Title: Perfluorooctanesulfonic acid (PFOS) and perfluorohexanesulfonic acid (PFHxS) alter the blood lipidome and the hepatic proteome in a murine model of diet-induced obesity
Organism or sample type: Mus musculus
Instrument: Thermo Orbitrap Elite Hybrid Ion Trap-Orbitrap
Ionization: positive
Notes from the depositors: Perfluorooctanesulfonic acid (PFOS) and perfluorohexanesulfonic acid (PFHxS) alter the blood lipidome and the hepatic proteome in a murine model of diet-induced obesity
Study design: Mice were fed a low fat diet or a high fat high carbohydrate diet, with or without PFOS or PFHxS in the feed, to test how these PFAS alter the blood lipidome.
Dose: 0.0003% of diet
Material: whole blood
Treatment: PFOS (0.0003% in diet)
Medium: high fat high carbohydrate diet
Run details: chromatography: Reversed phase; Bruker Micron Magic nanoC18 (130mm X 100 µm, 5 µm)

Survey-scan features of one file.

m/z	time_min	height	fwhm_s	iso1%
355.598	37.48	1.0e3	34	-
832.580	37.48	9.8e2	39	-
354.703	37.48	9.2e2	43	-
355.399	37.48	8.0e2	16	-
353.041	37.54	4.8e3	20	-
547.093	37.54	1.2e3	53	-
779.229	37.54	8.5e2	32	-
447.099	37.60	7.7e3	249	-
781.553	37.60	8.6e2	32	-
354.657	37.60	8.5e2	29	-
620.289	37.65	9.6e3	10	25
603.262	37.65	5.7e3	10	-
429.318	37.65	2.8e3	49	-
473.345	37.65	1.8e3	54	-
732.552	37.65	9.8e2	167	-
807.570	37.65	9.6e2	161	-
507.328	37.65	8.4e2	32	-
703.212	37.70	3.2e3	278	-
385.293	37.70	3.0e3	39	-
577.517	37.70	2.6e3	158	-
398.327	37.70	2.2e3	30	-
397.295	37.70	1.8e3	39	-
548.058	37.70	1.2e3	200	-
612.181	37.70	1.1e3	26	-
355.522	37.70	1.1e3	25	-
415.357	37.70	1.0e3	71	-
523.323	37.70	9.0e2	31	-
354.616	37.70	7.9e2	43	-
355.483	37.70	6.9e2	15	-
401.021	37.75	5.5e3	278	-
468.308	37.75	2.6e3	40	-
367.300	37.75	2.5e3	81	-
369.336	37.75	1.6e3	153	-
354.806	37.75	1.2e3	107	-
474.076	37.75	1.2e3	98	-
483.151	37.75	1.0e3	96	-
685.302	37.81	4.5e3	10	-
739.649	37.81	1.2e3	101	-
654.123	37.81	1.1e3	25	-
638.145	37.81	1.0e3	29	-
524.274	37.81	9.7e2	45	-
526.292	37.81	9.1e2	24	-
753.611	37.83	5.9e3	233	47
736.574	37.83	2.0e3	164	-
791.540	37.83	1.7e3	148	-
549.073	37.83	1.4e3	104	-
445.313	37.83	1.0e3	26	-
691.136	37.83	9.8e2	154	-
785.164	37.83	9.4e2	34	-
517.102	37.83	9.3e2	18	-
785.651	37.83	7.7e2	12	-
404.961	37.85	5.4e3	235	-
450.298	37.85	2.4e3	34	-
607.114	37.85	1.5e3	178	-
361.273	37.85	1.1e3	33	-
675.378	37.85	1.1e3	12	-
930.225	37.85	9.8e2	11	-
543.117	37.88	1.0e3	38	-
355.532	37.88	8.1e2	26	-
629.548	37.90	2.3e3	174	-
738.645	37.90	2.0e3	187	-
806.567	37.90	1.9e3	200	-
517.370	37.90	1.4e3	127	-
383.026	37.90	1.4e3	147	-
549.057	37.90	1.1e3	113	-
529.047	37.90	1.1e3	139	-
834.218	37.90	1.0e3	44	-
453.320	37.90	8.6e2	14	-
650.438	37.90	7.3e2	23	-
448.099	37.95	2.5e3	177	-
619.096	37.95	2.3e3	203	-
487.351	37.95	1.6e3	47	-
622.406	37.95	1.6e3	184	-
355.337	37.95	1.2e3	28	-
569.342	37.95	1.2e3	31	-
812.671	37.95	8.8e2	18	-
1000.286	37.95	8.6e2	39	-
852.228	37.95	8.4e2	64	-
499.128	37.95	7.7e2	61	-
430.888	38.01	5.8e3	11	-
432.885	38.01	5.2e3	8	-
417.039	38.01	5.0e3	23	-
703.573	38.01	4.3e3	202	47
768.153	38.01	1.9e3	222	-
640.088	38.01	1.3e3	120	-
764.196	38.01	1.3e3	195	-
361.031	38.01	9.0e2	30	-
577.103	38.01	8.2e2	24	-
353.344	38.04	4.7e3	97	-
420.992	38.04	3.5e3	178	-
724.952	38.04	2.1e3	51	-
543.099	38.04	2.1e3	202	-
804.549	38.04	1.7e3	177	-
614.386	38.04	1.4e3	64	-
636.900	38.04	1.4e3	72	-
449.096	38.04	1.4e3	203	-
784.185	38.04	1.3e3	165	-
561.396	38.04	1.0e3	49	-
354.644	38.09	1.1e3	31	-
462.298	38.09	8.3e2	11	-
